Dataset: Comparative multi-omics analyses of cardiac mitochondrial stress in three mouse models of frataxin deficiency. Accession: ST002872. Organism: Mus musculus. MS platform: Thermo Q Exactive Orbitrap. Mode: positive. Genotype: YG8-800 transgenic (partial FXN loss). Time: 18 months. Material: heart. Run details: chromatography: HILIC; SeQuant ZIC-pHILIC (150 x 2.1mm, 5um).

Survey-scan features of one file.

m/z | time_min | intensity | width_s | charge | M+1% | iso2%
147.076 | 12.45 | 2.1e6 | 9 | - | - | -
608.088 | 12.47 | 8.6e5 | 12 | 1 | 21 | 5
450.018 | 12.47 | 7.6e5 | 22 | - | - | -
447.067 | 12.49 | 1.3e6 | 11 | 1 | 13 | 3
112.087 | 12.49 | 1.3e6 | 63 | 1 | 6 | -
205.118 | 12.49 | 8.0e5 | 11 | 1 | 9 | -
242.642 | 12.49 | 7.5e5 | 15 | 2 | 21 | -
83.060 | 12.53 | 2.4e6 | 9 | - | - | -
247.093 | 12.56 | 5.1e6 | 17 | 1 | 10 | 1
204.086 | 12.58 | 3.8e6 | 9 | 1 | 8 | 1
138.055 | 12.58 | 5.4e5 | 9 | 1 | 7 | -
349.054 | 12.60 | 3.6e6 | 10 | 1 | 10 | 2
186.076 | 12.60 | 1.1e6 | 9 | 1 | 9 | -
137.046 | 12.62 | 1.6e6 | 11 | 1 | 5 | -
324.058 | 12.66 | 1.4e6 | 12 | 1 | 11 | 2
416.860 | 12.66 | 8.4e5 | 16 | - | - | -
300.084 | 12.66 | 6.2e5 | 10 | 1 | 9 | -
192.032 | 12.70 | 1.8e6 | 12 | 1 | 6 | 4
163.133 | 12.72 | 1.3e6 | 43 | - | - | -
278.063 | 12.72 | 1.1e6 | 21 | 1 | 7 | 2
109.028 | 12.78 | 1.0e6 | 10 | 1 | 3 | -
171.149 | 12.80 | 1.1e6 | 44 | - | - | -
283.018 | 12.82 | 1.6e6 | 20 | 1 | 7 | -
291.129 | 12.82 | 5.9e5 | 11 | 1 | 11 | -
83.060 | 12.84 | 2.5e6 | 18 | - | - | -
203.150 | 12.84 | 1.6e6 | 19 | 1 | 9 | -
243.026 | 12.87 | 2.5e6 | 18 | 1 | 7 | 2
261.036 | 12.91 | 2.8e6 | 13 | 1 | 7 | 2
171.149 | 13.21 | 1.1e6 | 16 | - | - | -
255.097 | 13.25 | 6.1e5 | 29 | 1 | 12 | -
104.070 | 13.27 | 1.5e6 | 30 | - | - | -
83.060 | 13.29 | 1.9e6 | 6 | - | - | -
364.064 | 13.37 | 4.3e6 | 11 | 1 | 10 | 2
152.056 | 13.37 | 5.4e5 | 14 | 1 | 5 | -
83.060 | 13.40 | 2.3e6 | 11 | - | - | -
278.063 | 13.42 | 3.3e6 | 11 | 1 | 7 | 2
261.036 | 13.42 | 2.8e6 | 11 | 1 | 7 | 2
584.088 | 13.42 | 5.5e5 | 15 | 1 | 17 | 7
225.015 | 13.44 | 1.7e6 | 11 | 1 | 6 | 1
243.026 | 13.44 | 1.7e6 | 11 | 1 | 7 | 1
